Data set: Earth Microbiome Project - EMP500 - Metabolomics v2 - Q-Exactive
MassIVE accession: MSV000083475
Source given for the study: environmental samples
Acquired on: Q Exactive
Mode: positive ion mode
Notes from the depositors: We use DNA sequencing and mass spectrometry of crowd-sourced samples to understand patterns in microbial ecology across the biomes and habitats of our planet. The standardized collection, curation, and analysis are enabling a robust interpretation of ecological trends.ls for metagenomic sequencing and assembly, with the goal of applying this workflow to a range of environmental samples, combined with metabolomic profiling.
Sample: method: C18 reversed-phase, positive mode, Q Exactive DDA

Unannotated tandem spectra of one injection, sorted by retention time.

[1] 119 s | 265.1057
# mz	abundance (%)
72.081	100
166.086	14
120.081	10
55.055	6

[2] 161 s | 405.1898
# mz	abundance (%)
405.190	100
173.129	20
84.081	18
86.097	18
188.071	13
129.102	12
72.081	12
70.065	12
205.097	8
136.075	7

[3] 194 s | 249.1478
# mz	abundance (%)
249.147	100
231.137	19
231.100	18
164.107	17
81.070	16
105.070	16
143.085	16
93.070	15
189.127	14
95.086	13

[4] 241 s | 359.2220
# mz	abundance (%)
359.223	100
81.070	69
341.212	67
95.086	50
109.065	50
131.086	42
119.086	42
93.070	42
79.054	40
107.086	37

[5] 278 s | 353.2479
# mz	abundance (%)
335.238	100
271.169	91
307.242	82
235.148	80
243.138	75
253.159	67
81.070	58
95.086	49
317.223	44
143.086	43

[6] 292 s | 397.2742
# mz	abundance (%)
253.195	100
397.272	52
254.203	49
379.263	41
81.070	21
159.117	17
145.101	17
97.065	16
95.085	15
107.086	15

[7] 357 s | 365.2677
# mz	abundance (%)
365.266	100
347.257	18
81.070	14
95.086	14
93.070	11
107.086	9
121.101	8
67.055	8
69.070	7
109.065	7

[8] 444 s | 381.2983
# mz	abundance (%)
349.274	100
381.294	97
331.263	88
95.086	76
363.287	61
81.070	54
179.143	49
109.101	38
107.086	37
69.070	35

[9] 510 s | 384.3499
# mz	abundance (%)
366.323	100
109.101	74
95.086	56
133.101	46
107.085	35
145.101	35
81.070	33
121.101	33
147.117	32
146.105	28

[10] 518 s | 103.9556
# mz	abundance (%)
62.930	100
58.066	15
60.081	8

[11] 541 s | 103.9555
# mz	abundance (%)
62.929	100
58.066	11
60.081	5

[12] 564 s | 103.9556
# mz	abundance (%)
62.930	100
58.066	12
60.081	7
56.019	3

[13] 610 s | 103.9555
# mz	abundance (%)
62.929	100
81.910	4
79.977	3

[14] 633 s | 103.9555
# mz	abundance (%)
62.929	100
60.081	9
86.040	7

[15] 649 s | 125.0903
# mz	abundance (%)
125.091	100
84.045	12
70.979	7
87.114	6

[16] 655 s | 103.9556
# mz	abundance (%)
62.929	100

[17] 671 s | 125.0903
# mz	abundance (%)
125.091	100
109.036	8
84.056	8

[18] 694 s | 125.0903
# mz	abundance (%)
125.091	100
82.092	7
59.088	6
67.897	5

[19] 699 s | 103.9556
# mz	abundance (%)
62.930	100
60.081	2

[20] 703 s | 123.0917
# mz	abundance (%)
123.092	100
83.061	5
61.892	2
115.019	2

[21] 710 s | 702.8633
# mz	abundance (%)
226.952	100
158.964	54
90.977	49
362.926	16
294.938	3
254.087	2
426.431	2
544.748	2

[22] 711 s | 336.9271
# mz	abundance (%)
64.978	100
200.952	15
90.977	2

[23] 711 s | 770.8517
# mz	abundance (%)
226.952	100
158.964	60
90.977	42
362.926	16
675.456	6
302.072	5
164.880	5
79.994	5

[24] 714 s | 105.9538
# mz	abundance (%)
64.928	100
97.008	78
78.997	12
99.003	7
60.987	5
105.954	2

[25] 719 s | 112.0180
# mz	abundance (%)
70.942	100
88.952	64
89.002	64
98.007	33
106.963	15
88.004	7
71.941	7
97.010	4

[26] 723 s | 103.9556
# mz	abundance (%)
97.008	100
62.930	41
78.997	18
99.003	8
60.987	7
58.066	4

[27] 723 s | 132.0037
# mz	abundance (%)
122.019	100
72.937	98
113.964	67
90.948	63
99.003	55
62.930	48
90.903	47
88.004	47
121.966	43
97.009	31

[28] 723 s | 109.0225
# mz	abundance (%)
67.935	100
87.004	78
86.007	57
72.937	11
90.948	9
77.999	9
77.001	8
96.009	7
95.012	6
68.943	6

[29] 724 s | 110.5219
# mz	abundance (%)
87.004	100
77.999	16
88.004	9
72.937	7
96.009	6
90.948	5
97.010	4
108.958	2

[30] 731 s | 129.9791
# mz	abundance (%)
87.004	100
113.964	22
97.008	14
77.999	12
96.009	12
88.953	8
86.006	6
70.942	5
111.968	4
120.024	3

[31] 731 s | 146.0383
# mz	abundance (%)
122.019	100
123.023	64
123.964	60
124.015	41
121.966	27
97.008	18
122.971	16
118.967	10
118.065	10
64.928	9

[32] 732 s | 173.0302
# mz	abundance (%)
150.014	100
122.019	53
149.941	19
132.003	13
99.003	10
90.903	7
131.930	6
131.974	5
148.977	2
113.963	2
